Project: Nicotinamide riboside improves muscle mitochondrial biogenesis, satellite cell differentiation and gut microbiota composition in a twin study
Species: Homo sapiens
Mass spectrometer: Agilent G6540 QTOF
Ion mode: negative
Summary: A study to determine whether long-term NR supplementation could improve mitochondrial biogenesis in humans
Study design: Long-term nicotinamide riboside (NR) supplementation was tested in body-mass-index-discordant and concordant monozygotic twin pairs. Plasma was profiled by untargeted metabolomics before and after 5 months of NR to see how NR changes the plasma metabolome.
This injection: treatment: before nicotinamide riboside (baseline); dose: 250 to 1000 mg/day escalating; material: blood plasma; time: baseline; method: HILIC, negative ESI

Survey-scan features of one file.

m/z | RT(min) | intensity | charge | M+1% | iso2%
941.004 | 4.03 | 1.3e3 | - | - | -
474.991 | 4.04 | 2.1e3 | - | - | -
312.991 | 4.04 | 1.9e3 | - | - | -
612.998 | 4.04 | 1.9e3 | - | - | -
392.990 | 4.04 | 1.9e3 | - | - | -
534.993 | 4.04 | 1.8e3 | - | - | -
608.996 | 4.04 | 1.7e3 | - | - | -
728.999 | 4.04 | 1.6e3 | - | - | -
258.996 | 4.04 | 1.6e3 | - | - | -
873.002 | 4.04 | 1.6e3 | - | - | -
676.999 | 4.05 | 1.7e3 | - | - | -
684.998 | 4.05 | 1.6e3 | - | - | -
624.996 | 4.05 | 1.6e3 | - | - | -
779.000 | 4.05 | 1.6e3 | - | - | -
815.000 | 4.05 | 1.5e3 | - | - | -
756.999 | 4.05 | 1.4e3 | - | - | -
843.002 | 4.05 | 1.3e3 | - | - | -
929.002 | 4.05 | 1.2e3 | - | - | -
296.997 | 4.06 | 1.8e3 | - | - | -
712.999 | 4.06 | 1.7e3 | - | - | -
164.071 | 4.06 | 1.7e3 | - | - | -
378.996 | 4.06 | 1.7e3 | - | - | -
651.003 | 4.06 | 1.6e3 | - | - | -
1027.006 | 4.06 | 1.2e3 | - | - | -
955.004 | 4.06 | 1.2e3 | - | - | -
424.990 | 4.07 | 2.1e3 | - | - | -
306.993 | 4.07 | 1.9e3 | - | - | -
518.996 | 4.07 | 1.8e3 | - | - | -
512.993 | 4.07 | 1.8e3 | - | - | -
510.995 | 4.07 | 1.8e3 | - | - | -
616.996 | 4.07 | 1.7e3 | - | - | -
410.996 | 4.07 | 1.6e3 | - | - | -
727.000 | 4.07 | 1.6e3 | - | - | -
298.992 | 4.07 | 1.6e3 | - | - | -
911.002 | 4.07 | 1.5e3 | - | - | -
919.002 | 4.07 | 1.3e3 | - | - | -
744.991 | 4.07 | 1.3e3 | - | - | -
983.005 | 4.07 | 1.2e3 | - | - | -
410.991 | 4.08 | 2.1e3 | - | - | -
428.992 | 4.08 | 1.8e3 | - | - | -
412.993 | 4.08 | 1.8e3 | - | - | -
442.992 | 4.08 | 1.7e3 | - | - | -
638.995 | 4.08 | 1.7e3 | - | - | -
526.998 | 4.08 | 1.5e3 | - | - | -
1043.009 | 4.08 | 1.2e3 | - | - | -
1011.004 | 4.08 | 1.2e3 | - | - | -
338.992 | 4.09 | 2.1e3 | - | - | -
731.001 | 4.09 | 1.7e3 | - | - | -
773.000 | 4.09 | 1.4e3 | - | - | -
258.995 | 4.09 | 1.4e3 | - | - | -
330.992 | 4.10 | 1.4e3 | - | - | -
1025.008 | 4.10 | 1.2e3 | - | - | -
476.992 | 4.11 | 2.0e3 | - | - | -
767.000 | 4.11 | 1.7e3 | - | - | -
568.996 | 4.11 | 1.7e3 | - | - | -
720.998 | 4.11 | 1.5e3 | - | - | -
857.001 | 4.11 | 1.5e3 | - | - | -
841.001 | 4.11 | 1.4e3 | - | - | -
448.995 | 4.12 | 2.0e3 | - | - | -
508.996 | 4.12 | 2.0e3 | - | - | -
602.994 | 4.12 | 2.0e3 | - | - | -
794.998 | 4.12 | 1.7e3 | - | - | -
787.000 | 4.12 | 1.5e3 | - | - | -
212.995 | 4.12 | 1.4e3 | - | - | -
720.993 | 4.12 | 1.4e3 | - | - | -
989.003 | 4.12 | 1.2e3 | - | - | -
370.995 | 4.13 | 1.9e3 | - | - | -
654.995 | 4.13 | 1.8e3 | - | - | -
240.989 | 4.13 | 1.7e3 | - | - | -
632.993 | 4.13 | 1.7e3 | - | - | -
704.997 | 4.13 | 1.7e3 | - | - | -
464.999 | 4.13 | 1.7e3 | - | - | -
280.989 | 4.13 | 1.7e3 | - | - | -
508.988 | 4.13 | 1.7e3 | - | - | -
288.994 | 4.13 | 1.4e3 | - | - | -
871.002 | 4.13 | 1.3e3 | - | - | -
482.995 | 4.14 | 2.1e3 | - | - | -
396.988 | 4.14 | 1.9e3 | - | - | -
732.999 | 4.14 | 1.8e3 | - | - | -
688.998 | 4.14 | 1.6e3 | - | - | -
770.995 | 4.14 | 1.6e3 | - | - | -
805.000 | 4.14 | 1.6e3 | - | - | -
252.987 | 4.14 | 1.5e3 | - | - | -
788.999 | 4.14 | 1.5e3 | - | - | -
872.999 | 4.14 | 1.3e3 | - | - | -
528.994 | 4.15 | 2.1e3 | - | - | -
532.994 | 4.15 | 2.0e3 | - | - | -
258.999 | 4.15 | 2.0e3 | - | - | -
530.996 | 4.15 | 1.9e3 | - | - | -
544.992 | 4.15 | 1.8e3 | - | - | -
574.994 | 4.15 | 1.7e3 | - | - | -
758.999 | 4.15 | 1.7e3 | - | - | -
238.995 | 4.15 | 1.6e3 | - | - | -
130.088 | 4.15 | 1.6e3 | - | - | -
711.001 | 4.15 | 1.6e3 | - | - | -
825.002 | 4.15 | 1.6e3 | - | - | -
851.002 | 4.15 | 1.5e3 | - | - | -
749.001 | 4.15 | 1.4e3 | - | - | -
863.000 | 4.15 | 1.4e3 | - | - | -
224.996 | 4.15 | 1.4e3 | - | - | -
